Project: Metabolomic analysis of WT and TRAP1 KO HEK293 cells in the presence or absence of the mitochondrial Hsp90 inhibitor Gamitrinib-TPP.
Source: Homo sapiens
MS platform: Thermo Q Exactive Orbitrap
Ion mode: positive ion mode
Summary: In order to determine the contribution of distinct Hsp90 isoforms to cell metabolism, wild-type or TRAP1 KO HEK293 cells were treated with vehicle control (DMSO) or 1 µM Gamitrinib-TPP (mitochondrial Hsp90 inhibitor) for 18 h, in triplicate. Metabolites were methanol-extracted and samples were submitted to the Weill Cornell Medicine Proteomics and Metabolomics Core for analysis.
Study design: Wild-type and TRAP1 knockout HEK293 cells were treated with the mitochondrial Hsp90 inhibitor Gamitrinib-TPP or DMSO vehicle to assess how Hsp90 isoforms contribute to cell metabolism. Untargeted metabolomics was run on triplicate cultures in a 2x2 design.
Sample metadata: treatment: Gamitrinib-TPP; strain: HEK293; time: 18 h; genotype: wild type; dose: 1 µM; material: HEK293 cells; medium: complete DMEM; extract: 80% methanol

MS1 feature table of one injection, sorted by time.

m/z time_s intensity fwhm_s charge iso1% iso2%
219.005 789 5.3e4 14 - - -
460.867 789 4.1e4 48 - - -
698.734 789 3.6e4 37 - - -
265.056 789 2.8e4 36 - - -
290.063 789 2.5e4 14 - - -
534.856 789 2.3e4 39 - - -
724.730 789 1.9e4 34 - - -
338.901 790 7.4e4 48 - - -
308.074 790 2.7e4 16 - - -
374.850 790 2.6e4 44 - - -
273.037 791 1.6e5 17 - - -
291.047 791 5.0e4 16 - - -
436.866 791 2.9e4 49 - - -
622.782 792 2.9e4 35 - - -
310.098 794 7.8e4 16 - - -
256.899 794 3.3e4 56 - - -
520.834 794 2.3e4 34 - - -
85.028 794 2.1e4 16 - - -
617.826 794 2.1e4 45 - - -
172.152 794 2.1e4 245 - - -
310.095 795 6.5e4 14 - - -
173.165 795 1.8e4 383 - - -
274.092 796 8.7e4 17 - - -
77.527 796 2.6e4 17 - - -
379.916 796 2.3e4 83 - - -
551.994 796 2.2e4 10 - - -
426.091 796 2.2e4 16 - - -
384.872 796 1.9e4 35 - - -
190.071 798 1.2e5 16 - - -
452.054 798 7.9e4 13 - - -
427.095 798 5.0e4 13 - - -
500.022 798 2.4e4 13 - - -
520.790 798 2.3e4 43 - - -
348.069 799 4.2e4 17 - - -
172.060 799 2.2e4 17 - - -
354.076 799 2.1e4 9 - - -
572.014 799 2.0e4 9 - - -
644.764 799 1.9e4 27 - - -
299.950 799 1.8e4 40 - - -
146.118 799 1.7e4 30 - - -
186.016 800 2.0e5 17 - - -
207.998 800 4.0e4 16 - - -
380.858 801 1.8e5 32 - - -
142.050 801 2.6e4 19 - - -
504.831 801 2.5e4 27 - - -
360.883 803 6.2e4 36 - - -
278.909 803 4.0e4 38 - - -
159.076 804 8.6e4 18 - - -
353.119 804 7.4e4 17 - - -
418.843 804 5.4e4 39 - - -
500.817 804 4.4e4 29 - - -
304.906 804 3.6e4 38 - - -
458.861 804 3.2e4 38 - - -
396.832 804 2.9e4 32 - - -
343.040 804 2.8e4 22 - - -
402.840 804 2.5e4 30 - - -
478.835 805 7.8e4 35 - - -
296.097 805 4.1e4 19 - - -
272.053 805 2.6e4 16 - - -
338.876 805 2.0e4 60 - - -
375.101 805 1.6e4 12 - - -
323.090 807 4.2e4 16 - - -
462.849 807 1.9e4 76 - - -
303.047 808 6.9e4 25 - - -
364.065 808 2.6e4 16 - - -
321.058 811 3.8e4 16 - - -
213.160 811 1.6e4 364 - - -
567.062 812 3.9e4 13 - - -
665.038 812 3.2e4 16 - - -
687.021 812 2.0e4 14 - - -
589.044 813 1.7e5 16 1 19 -
278.063 813 1.2e5 16 - - -
283.019 813 8.3e4 18 - - -
611.026 813 5.6e4 17 - - -
225.016 813 4.8e4 17 - - -
127.039 813 3.8e4 18 - - -
332.074 813 1.9e4 17 - - -
725.925 814 9.7e4 20 1 28 22
551.968 814 4.0e4 21 - - -
669.918 814 2.0e4 22 - - -
243.026 816 5.8e4 17 - - -
538.083 816 3.1e4 13 - - -
823.903 816 2.0e4 14 - - -
529.970 817 1.8e5 17 1 37 26
525.029 817 1.8e5 16 1 11 -
627.948 817 1.7e5 20 1 24 18
261.037 817 1.0e5 17 - - -
546.999 817 8.5e4 20 1 23 -
175.144 817 7.7e4 25 - - -
551.952 817 5.6e4 20 - - -
605.980 817 4.9e4 14 - - -
589.992 817 4.4e4 17 1 25 -
589.009 817 3.4e4 17 - - -
182.032 817 3.2e4 39 - - -
545.959 817 3.1e4 20 - - -
318.040 817 3.1e4 16 - - -
631.020 817 2.2e4 16 - - -
589.953 817 2.0e4 21 - - -
608.004 817 1.6e4 12 - - -
222.055 818 2.2e5 58 1 8 -
747.907 818 8.0e4 20 1 25 18
241.049 818 7.8e4 334 - - -
199.039 818 4.7e4 48 - - -
359.085 818 4.2e4 16 - - -
649.932 818 4.1e4 22 1 35 -
567.969 818 2.6e4 20 - - -
586.976 818 1.7e4 14 - - -
140.002 821 3.2e4 42 - - -
437.133 821 1.8e4 10 - - -
143.082 822 2.8e4 319 - - -
769.890 822 2.2e4 25 - - -
137.059 824 1.7e4 33 - - -
426.991 826 6.6e4 20 - - -
258.110 826 4.1e4 25 - - -
100.051 826 1.9e4 390 - - -
448.973 828 2.6e4 16 - - -
744.082 829 1.1e5 14 1 27 -
299.085 829 2.5e4 13 - - -
164.057 829 1.9e4 34 - - -
177.051 830 6.9e4 13 - - -
134.045 830 4.1e4 14 - - -
221.014 831 2.2e4 13 - - -
766.064 831 1.7e4 10 - - -
318.991 831 1.7e4 9 - - -
199.033 833 8.6e4 13 - - -
382.865 833 3.9e4 30 - - -
262.907 834 2.2e5 91 - - -
420.851 834 2.9e4 26 - - -
406.854 834 1.6e4 88 - - -
158.027 835 2.6e4 16 - - -
316.865 835 2.5e4 54 - - -
278.881 837 5.0e4 90 - - -
440.824 837 3.2e4 25 - - -
564.798 837 2.9e4 53 - - -
415.955 838 2.9e4 14 - - -
248.076 839 2.5e5 25 1 12 -
295.996 839 1.6e5 17 1 9 -
317.978 841 2.6e4 16 - - -
270.058 842 2.1e4 22 - - -
362.063 842 1.8e4 12 - - -
340.081 843 9.3e4 14 - - -
404.025 845 1.4e5 16 1 12 -
175.119 845 4.5e4 21 - - -
133.061 845 3.0e4 7 - - -
426.007 845 3.0e4 16 - - -
174.087 845 1.8e4 216 - - -
170.092 845 1.7e4 126 - - -
276.010 846 3.0e4 18 - - -
202.071 846 2.0e4 24 - - -
588.073 846 1.9e4 17 - - -
755.100 846 1.8e4 16 - - -
70.570 846 1.7e4 9 - - -
309.165 847 1.8e5 22 1 15 -
657.123 848 1.0e5 16 1 26 -
307.083 848 8.0e4 13 2 22 -
651.115 848 3.4e4 14 - - -
679.105 848 2.4e4 13 - - -
205.155 850 1.1e5 18 1 12 -
148.097 850 1.7e4 335 - - -
395.086 852 1.0e5 14 1 14 -
157.080 852 2.2e4 55 - - -
463.095 852 1.9e4 14 - - -
187.000 854 8.3e4 20 - - -
230.964 855 9.3e4 18 - - -
304.025 855 6.3e4 14 - - -
208.982 855 6.0e4 20 - - -
188.176 855 3.0e4 65 - - -
350.923 855 3.0e4 18 - - -
328.941 856 4.4e4 18 - - -
204.027 856 2.7e4 17 - - -
246.938 856 1.8e4 17 - - -
334.035 858 9.6e4 17 - - -
442.147 858 7.7e4 16 1 28 -
238.038 858 6.4e4 14 - - -
366.926 858 2.5e4 21 - - -
252.946 858 1.7e4 17 - - -
464.129 859 2.6e4 14 - - -
356.017 859 2.5e4 14 - - -
271.990 859 1.9e4 17 - - -
590.089 860 5.6e4 14 1 18 -
322.873 860 3.5e4 29 - - -
341.918 863 2.3e4 63 - - -
343.054 864 1.8e5 13 1 14 6
259.092 864 7.7e4 14 - - -
631.170 864 5.9e4 10 1 28 -
349.062 864 5.3e4 14 - - -
340.884 864 5.2e4 25 - - -
299.085 864 4.5e4 13 - - -
408.161 864 3.5e4 13 - - -
287.087 864 2.2e4 12 - - -
350.156 864 2.1e4 10 - - -
447.039 865 7.7e4 14 - - -
469.021 865 2.1e4 10 - - -
454.869 865 1.7e4 25 - - -
185.128 867 4.1e4 21 - - -
404.865 867 2.8e4 29 - - -
236.899 867 1.7e4 51 - - -
158.922 868 8.7e4 118 - - -
180.904 868 4.1e4 56 - - -
146.165 868 3.5e4 38 - - -
